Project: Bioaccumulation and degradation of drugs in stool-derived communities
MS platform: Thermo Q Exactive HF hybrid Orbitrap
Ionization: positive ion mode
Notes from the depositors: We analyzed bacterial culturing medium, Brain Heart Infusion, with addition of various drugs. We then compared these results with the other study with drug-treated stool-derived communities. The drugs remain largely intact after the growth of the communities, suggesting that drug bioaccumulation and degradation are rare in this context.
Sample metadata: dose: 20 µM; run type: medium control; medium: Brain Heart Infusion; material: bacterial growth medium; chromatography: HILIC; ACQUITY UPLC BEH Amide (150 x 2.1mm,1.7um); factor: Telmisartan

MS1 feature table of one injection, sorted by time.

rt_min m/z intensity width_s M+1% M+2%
0.42 422.3472 1.3e6 2 - -
0.42 356.2548 1.2e6 1 - -
0.42 518.5351 1.1e6 2 - -
0.42 169.9773 1.0e6 7 - -
0.42 350.1001 9.9e5 2 - -
0.42 247.1441 9.0e5 2 - -
0.42 195.1493 8.4e5 2 - -
0.42 342.1813 8.2e5 2 - -
0.42 182.9759 8.1e5 7 - -
0.42 166.1227 8.1e5 2 - -
0.42 219.1129 8.0e5 2 - -
0.42 190.0862 7.1e5 2 - -
0.42 136.0758 6.5e5 11 - -
0.42 537.2256 6.4e5 2 - -
0.42 160.0969 6.3e5 2 - -
0.42 129.3107 6.3e5 2 - -
0.42 223.1442 6.2e5 2 - -
0.42 215.1178 5.6e5 2 - -
0.42 201.1023 5.4e5 3 - -
0.42 148.0757 5.3e5 3 - -
0.42 354.9321 4.8e5 3 - -
0.42 224.1281 4.6e5 6 - -
0.42 180.0219 4.6e5 4 - -
0.42 183.0315 4.6e5 4 - -
0.42 205.0173 4.6e5 5 - -
0.42 208.0970 4.2e5 1 - -
0.42 182.9411 3.8e5 5 - -
0.42 84.0448 3.7e5 2 - -
0.42 179.0816 3.4e5 3 - -
0.42 209.0920 3.3e5 6 - -
0.42 192.1383 3.3e5 8 - -
0.43 129.0597 4.2e6 2 - -
0.43 200.9957 4.0e6 6 - -
0.43 180.1019 3.5e6 3 - -
0.43 116.1436 2.9e6 2 - -
0.43 129.0628 2.8e6 2 - -
0.43 181.9884 2.6e6 7 - -
0.43 326.9200 2.2e6 2 - -
0.43 500.2198 2.0e6 2 38 -
0.43 138.0550 1.9e6 7 - -
0.43 756.1203 1.9e6 2 - -
0.43 210.1124 1.8e6 6 - -
0.43 359.8184 1.8e6 2 - -
0.43 265.0971 1.7e6 3 - -
0.43 285.8936 1.6e6 2 - -
0.43 433.8190 1.5e6 1 - -
0.43 486.2044 1.3e6 2 - -
0.43 64.5307 1.3e6 2 - -
0.43 112.0182 1.3e6 6 - -
0.43 179.1180 1.2e6 3 - -
0.43 261.1597 1.1e6 3 - -
0.43 497.2379 1.1e6 2 - -
0.43 178.0863 1.1e6 3 - -
0.43 64.5318 1.1e6 2 - -
0.43 102.0916 1.1e6 2 - -
0.43 514.2351 1.1e6 2 - -
0.43 513.2283 1.0e6 2 - -
0.43 332.9114 1.0e6 2 - -
0.43 183.1492 9.4e5 2 - -
0.43 327.9190 9.4e5 3 - -
0.43 182.1176 9.0e5 4 - -
0.43 405.8246 8.9e5 2 - -
0.43 196.1333 8.5e5 3 - -
0.43 129.9587 8.4e5 7 - -
0.43 569.1636 8.2e5 2 - -
0.43 65.0061 8.0e5 7 - -
0.43 469.2391 7.9e5 2 - -
0.43 453.3071 7.6e5 2 - -
0.43 83.0608 7.1e5 3 - -
0.43 196.0969 7.0e5 9 - -
0.43 191.1179 6.7e5 2 - -
0.43 212.1416 6.5e5 2 - -
0.43 107.5176 6.3e5 1 - -
0.43 307.8997 6.2e5 2 - -
0.43 319.1917 6.1e5 2 - -
0.43 813.2838 5.9e5 2 - -
0.43 122.0602 5.8e5 2 - -
0.43 252.1707 5.5e5 2 - -
0.43 471.1835 5.4e5 2 - -
0.43 114.0665 4.9e5 4 - -
0.43 235.0867 4.7e5 1 - -
0.43 407.8245 4.5e5 2 - -
0.43 152.9949 4.3e5 4 - -
0.43 231.1127 1.4e6 2 - -
0.43 427.1059 9.3e5 2 - -
0.43 303.9044 8.3e5 2 - -
0.43 246.8628 8.3e5 3 - -
0.43 120.0657 7.6e5 14 - -
0.43 343.0585 6.9e5 3 - -
0.43 186.1125 6.0e5 5 - -
0.43 324.0639 5.6e5 2 - -
0.43 129.3135 5.3e5 2 - -
0.43 177.1022 5.0e5 6 - -
0.43 61.2815 4.9e5 2 - -
0.43 181.9928 4.8e5 3 - -
0.43 106.0501 4.0e5 13 - -
0.43 355.8762 3.6e5 3 - -
0.44 284.1393 4.4e6 3 - -
0.44 386.0797 2.6e6 3 18 -
0.44 90.0553 2.6e6 11 - -
0.44 194.1540 1.8e6 16 - -
0.44 130.0864 1.1e6 9 - -
0.44 88.0761 7.9e5 6 - -
0.44 202.1227 7.4e5 13 - -
0.44 169.0608 4.2e5 3 - -
0.44 384.0642 3.5e5 4 - -
0.45 329.0253 4.2e6 4 16 -
0.45 370.0518 2.0e6 4 - -
0.45 160.0757 5.9e5 4 - -
0.45 119.0606 3.7e5 2 - -
0.45 124.0394 3.3e5 9 - -
0.45 124.0758 1.7e6 3 - -
0.45 108.0810 1.6e6 2 - -
0.45 151.0866 1.5e6 9 - -
0.45 133.0761 1.0e6 2 - -
0.45 300.1705 8.7e5 3 - -
0.45 107.0528 6.5e5 5 - -
0.45 192.1131 6.5e5 7 - -
0.45 427.0623 5.4e5 3 - -
0.45 188.0928 4.9e5 6 - -
0.46 114.0916 4.2e6 6 - -
0.46 122.0966 3.8e6 3 10 -
0.46 220.1444 2.4e6 3 13 -
0.46 128.0707 2.4e6 8 - -
0.46 140.1070 9.8e5 2 - -
0.46 286.1550 6.2e5 3 - -
0.46 198.1240 5.7e5 7 - -
0.46 172.9564 5.3e5 5 - -
0.46 126.0551 4.8e5 6 - -
0.47 385.9255 1.8e6 4 16 14
0.47 201.9910 9.1e5 5 - -
0.47 147.0916 4.4e5 3 - -
0.47 318.8866 3.7e5 4 - -
0.47 105.9542 3.5e5 5 - -
0.47 281.0220 3.0e6 5 13 16
0.47 239.9953 2.6e6 5 - -
0.47 255.0764 2.4e6 2 - -
0.47 61.0402 1.1e6 7 - -
0.47 201.1234 9.5e5 3 - -
0.47 367.1064 4.1e5 6 - -
0.47 336.0845 3.9e5 4 - -
0.47 379.9628 3.9e5 4 - -
0.47 537.5351 3.4e5 5 - -
0.48 326.0798 1.8e6 6 - -
0.48 228.1232 7.6e5 4 - -
0.48 317.2072 5.8e5 3 - -
0.48 680.4804 3.4e5 6 - -
0.49 354.2386 1.4e6 2 - -
0.49 133.1054 9.6e5 8 - -
0.49 315.1914 8.9e5 2 - -
0.49 104.0709 6.6e5 13 - -
0.49 297.0532 6.6e5 5 - -
0.49 230.1750 6.5e5 2 - -
0.49 407.9463 5.2e5 4 - -
0.49 442.9834 4.8e5 3 - -
0.49 239.0114 4.8e5 4 - -
0.49 163.0695 4.5e5 5 - -
0.49 384.3473 4.4e5 7 - -
0.49 578.1690 3.4e5 4 - -
0.49 301.1758 1.5e6 3 - -
0.49 327.1914 1.0e6 2 - -
0.49 216.1594 8.1e5 2 - -
0.49 342.9314 5.2e5 2 - -
0.49 301.9046 3.9e5 2 - -
0.49 262.1074 3.6e5 3 - -
0.50 197.0009 4.5e6 2 5 22
0.50 86.0968 4.4e6 15 - -
0.50 60.0449 4.2e6 3 5 -
0.50 155.9743 1.6e6 3 - -
0.50 303.0427 9.8e5 3 - -
0.50 173.9849 5.7e5 2 - -
0.51 114.0552 4.4e6 2 - -
0.51 340.2231 8.1e5 3 - -
0.51 253.1546 7.8e5 4 - -
0.51 264.1594 6.8e5 3 - -
0.51 156.0656 4.5e5 5 - -
0.51 156.1383 3.3e5 2 - -
0.51 164.0706 2.2e6 6 12 -
0.51 144.1019 2.1e6 5 - -
0.51 185.1285 1.8e6 5 - -
0.51 215.0849 1.2e6 6 - -
0.51 140.0706 8.2e5 5 - -
0.51 112.0182 6.7e5 4 - -
0.51 287.1600 6.6e5 4 - -
0.51 170.0812 6.3e5 8 - -
0.51 215.1391 4.1e5 8 - -
0.51 338.3417 4.0e5 5 - -
0.51 214.1438 3.3e5 4 - -
0.51 327.0831 3.3e5 4 - -
0.52 162.0662 3.9e6 6 - -
0.52 124.0871 3.3e6 6 - -
0.52 111.0205 1.8e6 4 - -
0.52 158.0812 1.3e6 8 - -
0.52 166.0975 1.1e6 3 - -
0.52 326.2076 4.8e5 3 - -
0.52 74.0605 4.2e5 6 - -
0.52 237.1234 4.2e5 5 - -
0.52 185.0921 3.3e5 7 - -
0.52 182.9954 3.2e5 4 - -
0.53 356.2546 3.3e6 3 18 -
0.53 257.1860 3.2e6 3 18 -
0.53 116.0708 1.9e6 14 - -
0.53 121.0762 1.8e6 5 - -
0.53 271.2017 1.7e6 3 12 -
0.53 98.0603 1.1e6 6 - -
0.53 158.1176 8.8e5 6 - -
0.53 109.0226 7.7e5 4 - -
0.53 390.2389 7.3e5 3 - -
0.53 265.1550 6.5e5 3 - -
0.53 291.1705 6.3e5 3 - -
0.53 226.1074 6.2e5 4 - -
0.53 289.1760 5.5e5 3 - -
0.53 335.1965 4.2e5 5 - -
0.53 579.1646 4.0e5 7 - -
0.53 279.1592 3.5e5 6 - -
0.53 188.1282 2.0e6 3 - -
0.53 236.1282 1.8e6 3 18 -
0.53 285.1440 1.6e6 3 - -
0.53 188.0741 1.3e6 7 - -
0.53 275.1390 1.1e6 4 - -
0.53 239.1390 1.1e6 3 - -
0.53 398.2286 8.5e5 3 - -
0.53 312.0641 7.4e5 2 - -
0.53 279.1705 6.7e5 2 - -
0.53 299.1602 6.3e5 3 - -
0.53 212.1281 6.1e5 3 - -
0.53 150.0584 5.5e5 11 - -
0.53 343.2230 5.4e5 2 - -
0.53 475.2587 4.8e5 2 - -
0.53 251.1390 3.6e5 3 - -
0.53 305.1861 3.3e5 4 - -
0.53 280.1657 3.3e5 2 - -
0.53 303.0099 3.3e5 2 - -
0.54 169.0972 2.9e6 2 - -
0.54 152.0343 2.1e6 2 - -
0.54 169.0608 1.8e6 2 - -
0.54 230.1390 1.6e6 3 - -
0.54 227.0113 1.5e6 2 - -
0.54 342.2389 1.4e6 3 - -
0.54 452.1831 1.4e6 2 - -
0.54 243.1704 1.3e6 3 - -
0.54 233.1034 1.3e6 6 - -
0.54 120.0809 1.2e6 12 - -
0.54 171.1129 1.0e6 2 - -
0.54 300.1344 8.1e5 3 - -
0.54 267.1341 7.4e5 3 - -
0.54 126.0915 7.3e5 7 - -
0.54 211.1079 6.9e5 4 - -
0.54 324.1918 6.8e5 2 - -
0.54 116.0821 6.6e5 2 - -
0.54 273.1448 5.8e5 3 - -
0.54 410.2286 5.2e5 2 - -
0.54 229.1549 5.1e5 3 - -
0.54 223.1078 5.1e5 2 - -
0.54 344.2279 4.5e5 2 - -
0.54 321.1810 4.4e5 3 - -
0.54 222.1123 4.1e5 2 - -
0.54 285.1234 3.3e5 3 - -
0.55 167.0816 1.9e6 2 - -
0.55 301.2123 1.7e6 2 - -
0.55 112.0759 1.6e6 5 - -
0.55 199.1443 1.2e6 3 - -
0.55 258.1453 8.3e5 2 - -
0.55 398.2649 7.9e5 2 - -
0.55 192.1019 7.9e5 7 - -
0.55 406.1950 7.1e5 3 - -
0.55 225.1234 7.0e5 6 - -
0.55 233.9883 6.6e5 2 - -
0.55 213.1235 4.7e5 4 - -
0.55 200.0918 4.7e5 3 - -
0.55 92.0373 4.1e5 10 - -
0.55 280.1271 4.0e5 3 - -
0.55 128.1071 3.9e5 3 - -
0.55 311.1600 3.6e5 3 - -
0.55 360.1806 3.4e5 2 - -
0.55 174.1126 3.4e5 2 - -
0.55 277.1549 3.3e5 3 - -
0.55 128.5139 4.5e6 1 - -
0.55 117.0059 4.4e6 1 - -
0.55 196.9567 3.6e6 2 - -
0.55 217.9773 3.4e6 2 - -
0.55 319.1863 2.6e6 2 - -
0.55 175.9827 2.6e6 3 - -
0.55 134.9564 1.9e6 10 - -
0.55 453.3074 1.7e6 9 - -
0.55 241.0271 1.3e6 2 - -
0.55 194.1289 1.1e6 6 - -
0.55 195.1228 8.8e5 2 - -
0.55 206.1289 8.7e5 6 - -
0.55 180.9419 8.4e5 1 - -
0.55 185.0744 6.7e5 3 - -
0.55 180.1132 6.4e5 3 - -
0.55 300.2017 5.5e5 2 - -
0.55 264.1232 4.0e5 2 - -
0.56 287.1965 4.1e6 4 13 -
0.56 135.4995 3.7e6 3 - -
0.56 147.0074 3.1e6 2 - -
0.56 365.9031 3.0e6 3 - -
0.56 324.8763 1.5e6 3 - -
0.56 198.1126 9.9e5 2 - -
0.56 164.0741 8.4e5 1 - -
0.56 209.9441 6.9e5 1 - -
0.57 212.0919 1.6e6 5 - -
0.57 308.1344 9.9e5 3 - -
0.58 97.0400 2.8e6 4 - -
0.58 157.0220 2.4e6 2 - -
0.58 143.9901 2.2e6 3 - -
0.58 292.1039 8.6e5 2 - -
0.58 402.8904 4.0e6 3 - -
0.58 221.9732 2.8e6 9 - -
0.59 62.0190 3.6e6 7 - -
0.59 63.0070 2.5e6 6 - -
0.59 373.0075 2.2e6 2 - -
0.59 273.1810 2.0e6 8 - -
0.59 156.4851 1.3e6 4 - -
0.59 153.9931 1.1e6 2 - -
0.59 145.9857 3.8e6 4 - -
0.59 83.0166 2.4e6 6 - -
0.59 81.0041 2.4e6 6 - -
0.59 145.4891 2.1e6 3 - -
0.59 168.1019 1.9e6 7 - -
0.59 297.9632 1.4e6 3 - -
0.60 165.5012 3.7e6 5 - -
0.60 65.9940 2.5e6 6 - -
0.60 274.1837 1.7e6 7 - -
0.60 157.5882 1.5e6 5 - -
0.61 161.0268 2.2e6 6 - -
0.61 246.9312 2.0e6 4 - -
0.61 158.0634 2.2e6 6 - -
0.61 255.9630 1.9e6 6 - -
0.61 96.0480 1.6e6 9 - -
0.62 62.9904 3.2e6 8 - -
0.63 160.0969 2.1e6 3 - -
0.63 223.9684 1.5e6 9 - -
0.64 186.0761 1.6e6 4 - -
0.64 162.0774 3.0e6 5 - -
0.64 146.0602 2.6e6 5 - -
0.65 115.0504 2.6e6 4 - -
0.65 142.0864 9.0e5 4 - -
0.66 339.1374 3.9e6 5 - -
0.66 204.1232 2.3e6 5 - -
0.66 181.0972 1.6e6 4 - -
0.66 259.1653 1.5e6 10 - -
0.66 275.1601 9.3e5 5 - -
0.66 305.1707 3.1e6 10 - -
0.66 225.1233 1.9e6 3 - -
0.66 221.9679 1.6e6 7 - -
0.66 104.0709 1.4e6 5 - -
0.66 170.0813 8.0e5 2 - -
0.67 138.0914 4.4e6 8 - -
0.67 220.9762 1.9e6 7 - -
0.67 133.1055 1.2e6 4 - -
0.67 250.1550 8.5e5 4 - -
0.68 147.0074 1.9e6 4 - -
0.68 180.9418 9.3e5 2 - -
0.68 328.2233 7.5e5 3 - -
0.69 154.0863 4.6e6 8 - -
0.69 78.8253 3.5e6 2 - -
0.69 149.0711 2.9e6 5 - -
0.69 217.9773 2.6e6 8 - -
0.69 108.0446 1.8e6 3 - -
0.69 421.2442 1.5e6 2 - -
0.69 172.0968 1.4e6 3 - -
0.69 236.0951 1.3e6 5 - -
0.69 301.1182 1.1e6 3 - -
0.69 135.0554 1.1e6 2 - -
0.69 361.0481 8.1e5 3 - -
0.69 209.9438 6.1e5 5 - -
0.69 224.1394 4.9e5 7 - -
0.69 207.1856 2.5e6 5 - -
0.69 241.0820 1.0e6 2 - -
0.69 218.9756 8.2e5 4 - -
0.69 378.0385 5.7e5 2 - -
0.70 188.0917 1.6e6 5 - -
0.70 128.0708 2.4e6 4 - -
0.70 117.0059 2.3e6 6 - -
0.70 204.0868 1.2e6 3 - -
0.70 208.0970 1.1e6 6 - -
0.70 108.0007 9.8e5 3 - -
0.70 537.5360 4.6e5 3 - -
0.71 124.0871 3.5e6 5 - -
0.71 128.5139 2.6e6 5 - -
0.71 198.1126 1.1e6 9 - -
0.71 233.0955 7.7e5 4 - -
0.71 292.0300 6.7e5 2 - -
0.71 163.0867 5.9e5 7 - -
0.71 122.0602 4.3e5 6 - -
0.71 151.0867 3.6e5 2 - -
0.71 141.0660 3.5e5 6 - -
0.72 173.1286 4.2e6 7 - -
0.72 168.0631 3.1e6 3 10 -
0.72 229.1547 1.9e6 8 - -
0.72 263.9987 1.1e6 3 - -
0.72 213.1023 1.1e6 4 - -
0.72 237.1234 7.6e5 4 - -
0.72 368.9023 7.2e5 2 - -
0.72 278.0144 5.7e5 3 - -
0.72 194.0814 5.5e5 3 - -
0.72 241.0270 4.7e5 2 - -
0.72 307.1653 3.3e5 6 - -
